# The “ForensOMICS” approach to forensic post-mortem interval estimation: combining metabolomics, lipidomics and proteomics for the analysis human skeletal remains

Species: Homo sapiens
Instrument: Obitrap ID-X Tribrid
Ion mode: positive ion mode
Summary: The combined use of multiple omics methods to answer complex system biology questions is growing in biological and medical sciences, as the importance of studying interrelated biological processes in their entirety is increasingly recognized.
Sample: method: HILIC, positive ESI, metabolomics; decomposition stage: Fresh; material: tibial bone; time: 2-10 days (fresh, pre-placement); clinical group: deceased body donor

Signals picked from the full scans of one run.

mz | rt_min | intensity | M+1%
577.365 | 5.74 | 1.6e5 | -
684.560 | 5.74 | 1.6e5 | 54
508.456 | 5.74 | 1.6e5 | -
300.201 | 5.74 | 1.5e5 | -
570.456 | 5.74 | 1.5e5 | -
788.607 | 5.74 | 1.5e5 | 38
396.187 | 5.74 | 1.5e5 | -
622.103 | 5.74 | 1.4e5 | -
498.266 | 5.74 | 1.4e5 | 21
482.404 | 5.74 | 1.4e5 | -
740.461 | 5.74 | 1.4e5 | -
964.711 | 5.74 | 1.4e5 | -
700.555 | 5.74 | 1.4e5 | -
399.234 | 5.74 | 1.3e5 | -
349.182 | 5.74 | 1.3e5 | -
440.261 | 5.74 | 1.3e5 | -
305.156 | 5.74 | 1.3e5 | -
710.446 | 5.74 | 1.3e5 | -
888.108 | 5.74 | 1.3e5 | -
539.281 | 5.74 | 1.2e5 | -
865.595 | 5.74 | 1.2e5 | 81
496.419 | 5.74 | 1.2e5 | -
721.505 | 5.74 | 1.2e5 | -
644.407 | 5.74 | 1.2e5 | -
797.997 | 5.74 | 1.2e5 | -
552.482 | 5.74 | 1.2e5 | -
468.388 | 5.74 | 1.2e5 | -
843.581 | 5.74 | 1.1e5 | 139
394.171 | 5.74 | 1.1e5 | -
841.521 | 5.74 | 1.1e5 | -
611.386 | 5.74 | 1.1e5 | -
438.378 | 5.74 | 1.1e5 | -
556.440 | 5.74 | 1.1e5 | -
568.476 | 5.74 | 1.0e5 | -
745.584 | 5.74 | 1.0e5 | -
453.245 | 5.74 | 1.0e5 | -
524.372 | 5.74 | 9.9e4 | 148
269.160 | 5.74 | 9.8e4 | -
656.528 | 5.74 | 9.6e4 | -
722.507 | 5.74 | 9.6e4 | -
612.502 | 5.74 | 9.5e4 | -
424.362 | 5.74 | 9.2e4 | -
406.148 | 5.74 | 9.1e4 | -
394.352 | 5.74 | 9.1e4 | -
452.394 | 5.74 | 8.8e4 | -
596.508 | 5.74 | 8.8e4 | 51
554.392 | 5.74 | 8.8e4 | -
800.557 | 5.74 | 8.6e4 | -
152.058 | 5.74 | 8.5e4 | -
593.086 | 5.74 | 8.4e4 | -
511.827 | 5.74 | 8.4e4 | -
115.086 | 5.74 | 8.4e4 | -
512.414 | 5.74 | 8.3e4 | -
328.232 | 5.74 | 8.3e4 | -
196.107 | 5.74 | 8.3e4 | -
945.649 | 5.74 | 8.2e4 | 90
877.662 | 5.74 | 7.9e4 | -
597.749 | 5.74 | 7.8e4 | -
386.239 | 5.74 | 7.6e4 | -
923.636 | 5.74 | 7.6e4 | 170
540.445 | 5.74 | 7.6e4 | -
640.402 | 5.74 | 7.5e4 | -
784.488 | 5.74 | 7.4e4 | -
666.467 | 5.74 | 7.4e4 | -
641.537 | 5.74 | 7.3e4 | -
625.727 | 5.74 | 7.3e4 | -
157.108 | 5.77 | 2.7e5 | -
356.192 | 5.79 | 1.3e5 | -
228.170 | 5.79 | 1.1e5 | -
400.218 | 5.79 | 8.9e4 | -
169.097 | 5.82 | 7.2e4 | -
202.180 | 5.83 | 3.5e5 | 14
266.110 | 5.83 | 1.4e5 | -
131.081 | 5.83 | 1.1e5 | -
143.117 | 5.83 | 8.6e4 | -
444.190 | 5.84 | 7.2e4 | -
358.208 | 5.89 | 2.9e5 | 16
371.203 | 5.89 | 1.4e5 | -
351.106 | 5.89 | 1.2e5 | -
255.144 | 5.89 | 9.8e4 | -
198.123 | 5.90 | 1.0e5 | -
187.118 | 5.92 | 2.1e5 | -
357.176 | 5.94 | 8.0e4 | -
120.055 | 5.95 | 4.2e5 | -
369.176 | 5.95 | 2.6e5 | 16
386.203 | 5.95 | 2.2e5 | -
498.266 | 5.95 | 1.6e5 | -
166.072 | 5.95 | 1.5e5 | -
268.128 | 5.95 | 9.7e4 | -
921.689 | 5.95 | 7.4e4 | -
539.717 | 5.95 | 7.3e4 | -
408.185 | 5.99 | 3.4e5 | 23
176.102 | 5.99 | 2.0e5 | -
285.155 | 5.99 | 1.6e5 | -
201.134 | 5.99 | 1.2e5 | -
194.128 | 6.00 | 3.7e5 | 10
231.144 | 6.00 | 2.7e5 | -
439.229 | 6.00 | 2.6e5 | 19
461.211 | 6.00 | 2.5e5 | -
712.506 | 6.00 | 1.6e5 | -
553.723 | 6.00 | 1.6e5 | -
202.107 | 6.00 | 1.1e5 | -
307.137 | 6.01 | 1.4e5 | -
156.101 | 6.01 | 7.6e4 | -
364.149 | 6.02 | 1.3e5 | -
270.144 | 6.03 | 3.0e5 | 16
292.126 | 6.03 | 2.7e5 | 13
308.121 | 6.03 | 1.0e5 | -
173.462 | 6.03 | 7.3e4 | -
272.123 | 6.06 | 2.8e5 | -
286.139 | 6.06 | 2.2e5 | 13
294.105 | 6.06 | 1.6e5 | -
159.076 | 6.06 | 1.6e5 | -
568.398 | 6.06 | 1.5e5 | -
197.091 | 6.06 | 1.5e5 | -
472.250 | 6.06 | 1.3e5 | -
279.105 | 6.06 | 1.0e5 | -
140.070 | 6.06 | 9.0e4 | -
323.132 | 6.06 | 8.2e4 | -
546.263 | 6.06 | 8.0e4 | -
564.070 | 6.06 | 7.8e4 | -
427.229 | 6.06 | 7.5e4 | -
231.169 | 6.09 | 7.3e4 | -
777.542 | 6.10 | 2.8e5 | -
173.461 | 6.10 | 2.2e5 | -
754.472 | 6.10 | 1.2e5 | -
567.694 | 6.10 | 1.2e5 | -
539.048 | 6.10 | 1.2e5 | -
211.107 | 6.10 | 1.1e5 | -
524.281 | 6.10 | 1.1e5 | 49
327.165 | 6.10 | 1.1e5 | -
506.391 | 6.10 | 1.1e5 | -
197.103 | 6.10 | 8.3e4 | -
622.438 | 6.10 | 8.0e4 | -
455.223 | 6.10 | 7.8e4 | -
419.315 | 6.10 | 7.6e4 | -
301.149 | 6.11 | 8.1e4 | -
228.170 | 6.14 | 1.2e5 | -
252.095 | 6.15 | 2.1e5 | -
301.186 | 6.15 | 9.5e4 | -
230.113 | 6.15 | 8.2e4 | -
280.176 | 6.15 | 7.5e4 | -
384.187 | 6.16 | 4.2e5 | 22
426.234 | 6.16 | 1.5e5 | -
201.098 | 6.16 | 7.2e4 | -
406.169 | 6.16 | 2.7e5 | 22
131.094 | 6.16 | 1.9e5 | -
173.461 | 6.16 | 1.8e5 | -
342.176 | 6.16 | 7.9e4 | -
239.102 | 6.17 | 4.1e5 | -
583.408 | 6.17 | 1.2e5 | -
536.402 | 6.17 | 1.1e5 | -
863.534 | 6.17 | 1.1e5 | -
597.045 | 6.17 | 1.0e5 | -
837.087 | 6.17 | 9.8e4 | -
290.116 | 6.17 | 9.4e4 | -
651.119 | 6.17 | 9.0e4 | -
533.840 | 6.17 | 8.2e4 | -
479.642 | 6.17 | 8.1e4 | -
627.100 | 6.17 | 7.2e4 | 84
279.114 | 6.17 | 7.2e4 | -
149.128 | 6.19 | 3.3e5 | -
534.051 | 6.19 | 1.3e5 | -
196.069 | 6.19 | 1.2e5 | -
130.102 | 6.19 | 1.0e5 | -
198.159 | 6.22 | 1.4e5 | -
254.113 | 6.24 | 2.8e5 | 11
271.139 | 6.24 | 2.8e5 | -
293.121 | 6.24 | 2.8e5 | -
176.102 | 6.24 | 7.3e4 | -
178.060 | 6.24 | 7.2e4 | -
258.144 | 6.27 | 3.0e5 | -
187.155 | 6.27 | 2.3e5 | -
184.144 | 6.27 | 2.0e5 | -
272.207 | 6.27 | 1.2e5 | -
261.089 | 6.27 | 1.2e5 | -
155.053 | 6.29 | 3.3e5 | -
213.134 | 6.30 | 1.6e5 | -
880.111 | 6.30 | 1.0e5 | -
158.055 | 6.31 | 2.0e5 | -
173.459 | 6.31 | 1.6e5 | -
203.138 | 6.31 | 1.0e5 | -
907.560 | 6.31 | 9.6e4 | -
204.128 | 6.31 | 9.0e4 | -
115.086 | 6.31 | 7.6e4 | -
172.133 | 6.32 | 1.8e5 | -
665.417 | 6.34 | 4.4e5 | 59
643.404 | 6.34 | 3.9e5 | -
709.443 | 6.34 | 3.6e5 | 28
753.469 | 6.34 | 3.2e5 | -
552.350 | 6.34 | 3.0e5 | -
775.482 | 6.34 | 2.8e5 | -
165.102 | 6.34 | 2.6e5 | -
608.383 | 6.34 | 2.6e5 | 29
243.144 | 6.34 | 2.5e5 | -
239.148 | 6.34 | 2.4e5 | -
577.742 | 6.34 | 2.3e5 | -
125.070 | 6.34 | 2.1e5 | -
596.376 | 6.34 | 1.9e5 | -
696.435 | 6.34 | 1.9e5 | -
210.011 | 6.34 | 1.8e5 | -
523.668 | 6.34 | 1.7e5 | -
538.343 | 6.34 | 1.6e5 | -
626.061 | 6.34 | 1.6e5 | -
464.298 | 6.34 | 1.4e5 | 85
582.369 | 6.34 | 1.4e5 | -
577.867 | 6.34 | 1.3e5 | -
489.313 | 6.34 | 1.3e5 | -
511.326 | 6.34 | 1.3e5 | 68
655.077 | 6.34 | 1.3e5 | -
568.733 | 6.34 | 1.3e5 | -
721.505 | 6.34 | 1.3e5 | 42
423.274 | 6.34 | 1.2e5 | -
239.980 | 6.34 | 1.2e5 | -
242.113 | 6.34 | 1.2e5 | -
612.424 | 6.34 | 1.1e5 | -
401.261 | 6.34 | 1.1e5 | -
651.454 | 6.34 | 1.0e5 | -
498.266 | 6.34 | 9.5e4 | -
173.463 | 6.34 | 8.9e4 | -
569.303 | 6.34 | 8.2e4 | -
646.968 | 6.34 | 8.0e4 | -
438.234 | 6.34 | 7.6e4 | -
274.273 | 6.34 | 7.5e4 | -
128.081 | 6.35 | 2.1e5 | -
129.102 | 6.36 | 2.4e5 | -
549.265 | 6.37 | 2.2e5 | 38
412.218 | 6.38 | 2.0e5 | -
494.318 | 6.38 | 9.5e4 | -
434.200 | 6.39 | 1.2e5 | -
210.084 | 6.41 | 9.4e4 | -
134.117 | 6.42 | 8.1e4 | -
522.999 | 6.43 | 4.2e5 | 56
731.456 | 6.43 | 3.9e5 | -
687.430 | 6.43 | 3.7e5 | 86
621.391 | 6.43 | 3.6e5 | 55
538.009 | 6.43 | 3.4e5 | -
797.495 | 6.43 | 2.9e5 | 50
493.649 | 6.43 | 2.8e5 | -
775.984 | 6.43 | 2.6e5 | 50
753.971 | 6.43 | 2.6e5 | 17
599.378 | 6.43 | 2.5e5 | -
643.906 | 6.43 | 2.4e5 | -
709.945 | 6.43 | 2.4e5 | -
478.974 | 6.43 | 2.2e5 | 86
577.365 | 6.43 | 2.1e5 | -
533.339 | 6.43 | 2.0e5 | -
555.352 | 6.43 | 1.9e5 | 78
199.118 | 6.43 | 1.9e5 | -
327.200 | 6.43 | 1.6e5 | -
778.545 | 6.43 | 1.3e5 | -
171.123 | 6.43 | 1.2e5 | -
389.257 | 6.43 | 1.0e5 | -
669.753 | 6.43 | 1.0e5 | -
135.066 | 6.43 | 9.6e4 | -
611.720 | 6.43 | 9.5e4 | 55
226.165 | 6.43 | 8.9e4 | -
413.214 | 6.43 | 8.7e4 | -
182.128 | 6.43 | 8.5e4 | -
325.222 | 6.43 | 8.4e4 | -
908.061 | 6.43 | 7.6e4 | -
394.169 | 6.43 | 7.6e4 | -
583.408 | 6.43 | 7.2e4 | -
712.328 | 6.44 | 1.3e5 | 50
260.134 | 6.46 | 1.3e5 | -
357.176 | 6.46 | 8.0e4 | -
328.160 | 6.48 | 2.9e5 | 18
350.143 | 6.48 | 2.2e5 | -
311.134 | 6.48 | 1.9e5 | -
187.118 | 6.48 | 1.3e5 | -
467.300 | 6.48 | 1.3e5 | -
354.176 | 6.48 | 1.2e5 | -
356.192 | 6.48 | 1.2e5 | -
254.113 | 6.48 | 1.1e5 | -
886.048 | 6.48 | 1.1e5 | -
214.118 | 6.48 | 1.0e5 | -
254.160 | 6.48 | 1.0e5 | -
373.219 | 6.48 | 9.8e4 | -
349.182 | 6.48 | 9.5e4 | -
626.395 | 6.48 | 8.8e4 | -
784.487 | 6.48 | 7.5e4 | -
420.187 | 6.50 | 7.9e4 | -
134.071 | 6.51 | 2.9e5 | -
137.082 | 6.51 | 2.2e5 | -
173.460 | 6.51 | 1.8e5 | -
143.081 | 6.51 | 1.7e5 | -
670.087 | 6.51 | 9.2e4 | -
230.113 | 6.51 | 7.9e4 | -
145.097 | 6.53 | 4.0e5 | -
567.025 | 6.53 | 3.3e5 | -
552.684 | 6.53 | 3.1e5 | -
537.675 | 6.53 | 3.1e5 | -
731.958 | 6.53 | 3.0e5 | -
581.701 | 6.53 | 2.9e5 | 70
508.324 | 6.53 | 2.8e5 | 76
283.174 | 6.53 | 2.8e5 | -
596.376 | 6.53 | 2.4e5 | -
819.508 | 6.53 | 2.3e5 | 82
797.996 | 6.53 | 2.0e5 | -
841.521 | 6.53 | 1.9e5 | -
863.534 | 6.53 | 1.8e5 | 72
611.051 | 6.53 | 1.8e5 | -
688.433 | 6.53 | 1.5e5 | -
885.547 | 6.53 | 1.3e5 | 46
640.402 | 6.53 | 1.3e5 | -
666.420 | 6.53 | 1.3e5 | -
126.066 | 6.53 | 1.2e5 | -
328.232 | 6.53 | 1.2e5 | -
106.086 | 6.53 | 1.2e5 | -
416.285 | 6.53 | 1.2e5 | -
732.459 | 6.53 | 1.2e5 | -
143.117 | 6.53 | 1.1e5 | -
445.287 | 6.53 | 1.1e5 | -
865.593 | 6.53 | 1.1e5 | -
600.381 | 6.53 | 9.8e4 | -
139.122 | 6.53 | 8.5e4 | -
305.156 | 6.53 | 8.4e4 | -
440.213 | 6.53 | 7.9e4 | -
524.707 | 6.53 | 7.6e4 | -
705.010 | 6.54 | 9.6e4 | -
622.394 | 6.54 | 8.7e4 | -
152.092 | 6.56 | 3.7e5 | -
169.108 | 6.56 | 3.1e5 | -
842.022 | 6.56 | 1.4e5 | -
754.472 | 6.56 | 1.4e5 | -
196.069 | 6.56 | 7.8e4 | -
229.154 | 6.57 | 4.3e5 | 13
611.386 | 6.57 | 1.5e5 | -
640.737 | 6.57 | 1.2e5 | -
567.360 | 6.58 | 2.1e5 | 57
596.710 | 6.58 | 1.8e5 | -
553.019 | 6.58 | 1.4e5 | -
660.984 | 6.58 | 1.1e5 | -
192.138 | 6.58 | 9.8e4 | -
258.180 | 6.58 | 9.3e4 | -
215.149 | 6.59 | 1.0e5 | -
342.176 | 6.59 | 9.2e4 | -
156.076 | 6.60 | 3.2e5 | -
328.197 | 6.61 | 8.8e4 | -
120.080 | 6.61 | 7.4e4 | -
386.203 | 6.62 | 1.8e5 | 17
142.097 | 6.62 | 7.4e4 | -
410.787 | 6.63 | 3.3e5 | -
427.813 | 6.63 | 1.7e5 | -
428.797 | 6.63 | 1.5e5 | -
412.783 | 6.63 | 1.2e5 | -
451.813 | 6.63 | 8.5e4 | -
309.237 | 6.66 | 3.9e5 | -
128.081 | 6.66 | 3.4e5 | -
261.155 | 6.66 | 3.3e5 | -
134.117 | 6.66 | 2.4e5 | -
341.181 | 6.66 | 2.2e5 | -
171.076 | 6.66 | 2.2e5 | -
189.123 | 6.66 | 2.1e5 | -
198.087 | 6.66 | 1.9e5 | -
493.983 | 6.66 | 1.7e5 | -
625.727 | 6.66 | 1.7e5 | -
142.049 | 6.66 | 1.6e5 | -
114.054 | 6.66 | 1.5e5 | -
599.880 | 6.66 | 1.5e5 | -
399.234 | 6.66 | 1.2e5 | -
254.053 | 6.66 | 1.1e5 | -
655.412 | 6.66 | 1.1e5 | -
508.993 | 6.66 | 1.1e5 | -
820.510 | 6.66 | 1.1e5 | -
644.407 | 6.66 | 1.0e5 | -
371.227 | 6.66 | 1.0e5 | -
372.187 | 6.66 | 1.0e5 | -
822.570 | 6.66 | 9.7e4 | -
472.312 | 6.66 | 8.9e4 | -
393.209 | 6.66 | 8.7e4 | -
929.573 | 6.66 | 7.5e4 | -
363.163 | 6.66 | 7.4e4 | -
339.166 | 6.66 | 7.4e4 | -
140.081 | 6.68 | 1.7e5 | -
168.113 | 6.70 | 1.6e5 | -
139.097 | 6.71 | 3.5e5 | -
173.128 | 6.71 | 2.8e5 | -
428.213 | 6.71 | 1.5e5 | -
302.181 | 6.71 | 1.3e5 | -
268.128 | 6.71 | 9.1e4 | -
159.149 | 6.71 | 8.1e4 | -
757.418 | 6.71 | 7.8e4 | -
127.097 | 6.72 | 2.3e5 | -
114.066 | 6.73 | 1.3e5 | -
245.160 | 6.75 | 2.1e5 | -
118.097 | 6.76 | 1.9e5 | -
179.117 | 6.76 | 1.5e5 | -
343.160 | 6.76 | 7.9e4 | -
457.240 | 6.76 | 7.4e4 | -
144.101 | 6.77 | 1.3e5 | -
443.260 | 6.77 | 9.9e4 | -
398.203 | 6.78 | 1.9e5 | -
571.247 | 6.78 | 1.8e5 | 35
173.459 | 6.78 | 1.7e5 | -
111.066 | 6.78 | 7.2e4 | -
160.107 | 6.79 | 3.6e5 | -
420.185 | 6.79 | 1.3e5 | -
734.310 | 6.79 | 1.1e5 | 38
201.159 | 6.80 | 1.2e5 | -
